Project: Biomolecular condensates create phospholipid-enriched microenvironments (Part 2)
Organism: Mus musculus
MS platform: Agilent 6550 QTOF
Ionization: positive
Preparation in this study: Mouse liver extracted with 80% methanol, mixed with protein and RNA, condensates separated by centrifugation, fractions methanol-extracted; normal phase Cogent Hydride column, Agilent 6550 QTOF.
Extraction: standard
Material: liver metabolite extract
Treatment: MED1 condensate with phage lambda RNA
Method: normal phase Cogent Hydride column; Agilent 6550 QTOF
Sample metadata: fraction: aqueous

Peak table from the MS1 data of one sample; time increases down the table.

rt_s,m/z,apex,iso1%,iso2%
170,185.1,1.8e4,-,-
170,200.1,1.8e4,-,-
170,211.2,1.7e4,-,-
170,259.2,1.6e4,-,-
171,299.3,4.7e4,-,-
171,432.2,2.4e4,-,-
171,96.0,2.2e4,-,-
172,213.2,4.1e4,-,-
172,270.2,1.5e4,-,-
173,329.3,2.5e4,-,-
173,314.3,2.4e4,-,-
173,371.3,2.3e4,-,-
173,251.2,1.8e4,-,-
173,383.4,1.8e4,-,-
173,367.3,1.5e4,-,-
174,283.3,4.4e4,-,-
175,158.1,4.6e4,-,-
175,766.5,4.0e4,47,-
175,339.3,1.7e4,-,-
175,370.3,1.5e4,-,-
177,213.2,4.1e4,-,-
177,153.1,2.5e4,-,-
177,199.2,1.9e4,-,-
178,315.3,2.9e4,-,-
178,369.3,2.1e4,-,-
178,357.3,2.0e4,-,-
178,397.3,1.3e4,-,-
179,788.6,3.1e4,51,-
179,752.5,1.7e4,-,-
179,840.6,1.6e4,-,-
179,170.1,1.5e4,-,-
179,438.4,1.4e4,-,-
181,848.6,4.3e4,51,-
182,345.1,1.4e4,-,-
182,560.4,1.4e4,-,-
183,526.4,1.3e4,-,-
184,502.4,1.6e4,-,-
185,760.6,3.8e4,45,-
185,233.1,2.1e4,-,-
186,332.1,2.6e4,-,-
186,444.3,1.9e4,-,-
187,747.6,4.3e4,-,-
187,217.1,2.9e4,-,-
187,212.2,2.6e4,-,-
187,219.1,2.1e4,-,-
187,240.2,1.5e4,-,-
188,255.2,4.9e4,-,-
188,254.2,2.4e4,-,-
188,697.3,1.5e4,-,-
189,286.2,2.6e4,-,-
189,430.3,1.6e4,-,-
189,482.4,1.4e4,-,-
191,386.2,3.9e4,-,-
191,386.3,2.2e4,-,-
193,383.4,1.5e4,-,-
196,920.7,4.0e4,55,-
196,246.2,1.5e4,-,-
196,249.1,1.5e4,-,-
196,165.1,1.5e4,-,-
197,341.3,2.9e4,-,-
197,266.1,2.8e4,-,-
198,255.2,4.9e4,-,-
198,810.6,2.9e4,-,-
201,832.6,3.3e4,50,-
202,121.1,3.3e4,-,-
202,287.2,1.7e4,-,-
204,143.1,1.9e4,-,-
205,328.3,1.7e4,-,-
206,285.2,3.8e4,-,-
206,314.3,1.8e4,-,-
206,369.3,1.7e4,-,-
207,301.2,2.4e4,-,-
209,315.3,2.4e4,-,-
210,892.7,3.0e4,-,-
210,287.2,1.9e4,-,-
210,177.1,1.7e4,-,-
211,804.6,3.6e4,-,-
212,153.0,4.2e4,-,-
212,125.1,1.9e4,-,-
213,271.2,2.5e4,-,-
215,992.7,4.3e4,58,-
215,878.6,3.4e4,-,-
215,249.1,1.7e4,-,-
216,430.3,1.9e4,-,-
217,241.2,4.2e4,-,-
218,296.2,2.0e4,-,-
220,904.7,4.5e4,-,-
222,430.3,3.1e4,-,-
222,245.1,2.9e4,-,-
222,553.2,2.2e4,-,-
223,277.1,3.9e4,-,-
223,906.2,3.3e4,-,-
223,351.2,2.9e4,-,-
223,905.7,2.3e4,-,-
223,372.3,1.9e4,-,-
224,261.1,4.2e4,-,-
224,284.2,3.7e4,-,-
227,270.1,3.9e4,-,-
227,877.2,2.2e4,-,-
228,964.7,2.5e4,-,-
